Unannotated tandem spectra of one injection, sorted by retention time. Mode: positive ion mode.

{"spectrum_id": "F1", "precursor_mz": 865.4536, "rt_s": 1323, "mzs": [865.4547,181.0268,797.5173,798.5196,809.3932,835.4092,797.6594,83.0490,793.3616,409.1761,850.4266], "intensities": [100.0,6.3,3.1,1.6,1.4,1.2,1.2,1.2,1.1,1.1,1.0]}

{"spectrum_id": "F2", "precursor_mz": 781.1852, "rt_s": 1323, "mzs": [781.1880,73.0468], "intensities": [100.0,0.7]}

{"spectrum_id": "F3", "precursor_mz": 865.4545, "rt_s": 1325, "mzs": [865.4531,181.0260,797.5162,83.0487,797.6618], "intensities": [100.0,7.9,3.2,3.0,2.6]}

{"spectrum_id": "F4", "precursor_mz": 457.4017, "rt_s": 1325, "mzs": [457.4014,455.3787], "intensities": [100.0,8.0]}

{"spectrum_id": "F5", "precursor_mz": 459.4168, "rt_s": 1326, "mzs": [459.4171,457.4013,457.3495], "intensities": [100.0,15.1,6.3]}

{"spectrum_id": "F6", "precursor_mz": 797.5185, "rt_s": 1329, "mzs": [797.5176,495.2925,496.2961], "intensities": [100.0,6.7,1.6]}

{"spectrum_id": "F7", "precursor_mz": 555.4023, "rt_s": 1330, "mzs": [555.4010,271.1682,285.2427], "intensities": [100.0,4.1,3.5]}

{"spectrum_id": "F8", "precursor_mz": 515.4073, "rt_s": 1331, "mzs": [193.1201,237.1097,194.1231,515.4069,238.1137,513.4263], "intensities": [100.0,34.1,11.8,6.1,4.1,3.3]}

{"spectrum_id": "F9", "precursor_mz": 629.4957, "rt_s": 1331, "mzs": [629.4966,629.5483,628.5333], "intensities": [100.0,5.9,4.7]}

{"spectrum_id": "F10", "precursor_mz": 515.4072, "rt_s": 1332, "mzs": [193.1202,237.1101,194.1235,515.4071,238.1136], "intensities": [100.0,31.8,11.0,4.3,3.9]}

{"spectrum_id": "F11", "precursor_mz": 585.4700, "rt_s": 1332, "mzs": [585.4696,583.4270], "intensities": [100.0,2.4]}

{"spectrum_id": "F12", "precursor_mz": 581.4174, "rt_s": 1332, "mzs": [581.4169,271.1662,311.2585,193.1208,237.1106,327.1929,133.0863], "intensities": [100.0,3.8,3.0,2.9,2.6,2.6,2.1]}

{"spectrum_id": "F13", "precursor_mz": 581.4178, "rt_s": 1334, "mzs": [581.4176,271.1679], "intensities": [100.0,2.8]}

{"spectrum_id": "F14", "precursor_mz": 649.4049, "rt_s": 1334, "mzs": [581.4167,582.4200,583.4232], "intensities": [100.0,43.6,9.3]}

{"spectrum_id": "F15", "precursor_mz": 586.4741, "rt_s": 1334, "mzs": [586.4744,389.2084], "intensities": [100.0,36.1]}

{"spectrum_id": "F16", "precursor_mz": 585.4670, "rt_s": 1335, "mzs": [585.4713,389.2088,583.4696], "intensities": [100.0,5.3,4.2]}

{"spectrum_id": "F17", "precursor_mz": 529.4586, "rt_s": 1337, "mzs": [529.4588,527.4442,293.1262], "intensities": [100.0,17.1,4.2]}

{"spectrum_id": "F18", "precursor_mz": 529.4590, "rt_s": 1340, "mzs": [529.4595,293.1264,527.4426,311.1364,294.1296], "intensities": [100.0,7.8,5.3,1.1,1.1]}

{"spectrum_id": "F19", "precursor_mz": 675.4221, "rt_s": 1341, "mzs": [675.4221], "intensities": [100.0]}

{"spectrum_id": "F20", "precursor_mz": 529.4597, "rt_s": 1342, "mzs": [529.4582,293.1256,527.4436,294.1284,275.1161,311.1372], "intensities": [100.0,23.7,10.4,3.6,3.4,2.5]}

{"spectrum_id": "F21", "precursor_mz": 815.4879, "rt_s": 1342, "mzs": [747.5012,748.5045,749.5077,85.0289], "intensities": [100.0,47.8,13.3,3.4]}

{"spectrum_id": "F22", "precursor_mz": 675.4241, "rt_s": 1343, "mzs": [675.4227,673.5374], "intensities": [100.0,1.9]}

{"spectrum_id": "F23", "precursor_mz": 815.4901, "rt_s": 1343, "mzs": [747.5010,748.5048,749.5098,493.2780], "intensities": [100.0,46.2,11.5,2.9]}

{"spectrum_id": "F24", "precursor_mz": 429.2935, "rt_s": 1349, "mzs": [393.3164,324.2462,394.3195,158.9641,226.9519,325.2499,165.0910,90.9768,429.2931], "intensities": [100.0,58.0,21.9,19.3,15.0,14.6,12.4,12.1,4.8]}

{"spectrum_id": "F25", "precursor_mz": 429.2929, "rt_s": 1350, "mzs": [393.3162,324.2458,394.3198,325.2504,226.9518,90.9766,158.9640,395.3156,323.2379], "intensities": [100.0,53.8,24.6,12.1,10.1,7.9,7.8,4.4,3.4]}

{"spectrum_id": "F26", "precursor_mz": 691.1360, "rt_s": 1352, "mzs": [691.1362], "intensities": [100.0]}

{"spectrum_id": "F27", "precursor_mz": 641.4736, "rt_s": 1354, "mzs": [641.4742,641.5450], "intensities": [100.0,2.5]}

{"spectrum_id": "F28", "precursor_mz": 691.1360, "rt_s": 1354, "mzs": [691.1354,691.4543], "intensities": [100.0,3.1]}

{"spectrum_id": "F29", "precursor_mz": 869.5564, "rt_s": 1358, "mzs": [869.5569,487.2497,593.2752,591.2597,459.2184,460.2238,488.2520,594.2780,473.2325,592.2654,533.2553,474.2390,461.2313,531.2393,459.2531,445.2383,444.2308,532.2435,433.2374,445.2019,458.2465,472.2249], "intensities": [100.0,43.3,38.7,17.0,16.8,15.3,13.5,13.3,13.1,11.1,10.4,9.9,9.8,9.7,9.6,9.1,8.9,6.3,6.2,6.1,5.1,5.1]}

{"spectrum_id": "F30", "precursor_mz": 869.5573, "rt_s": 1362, "mzs": [869.5562,487.2488,593.2737,488.2518,591.2593,459.2172,473.2323,531.2380,459.2536,460.2234,444.2301,445.2375,474.2399,461.2314,594.2777,533.2526,472.2245,532.2444,592.2622,445.2009,475.2455,458.2450], "intensities": [100.0,55.2,22.6,19.0,16.8,15.9,15.1,13.4,13.1,11.7,11.4,10.1,10.1,9.7,8.1,7.8,7.5,6.5,6.4,6.2,5.2,4.5]}

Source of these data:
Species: Pseudo-nitzschia multistriata
Instrument: Bruker Daltonics maXis series
Material: cell pellet endo-metabolites
Medium: artificial sea water
Study: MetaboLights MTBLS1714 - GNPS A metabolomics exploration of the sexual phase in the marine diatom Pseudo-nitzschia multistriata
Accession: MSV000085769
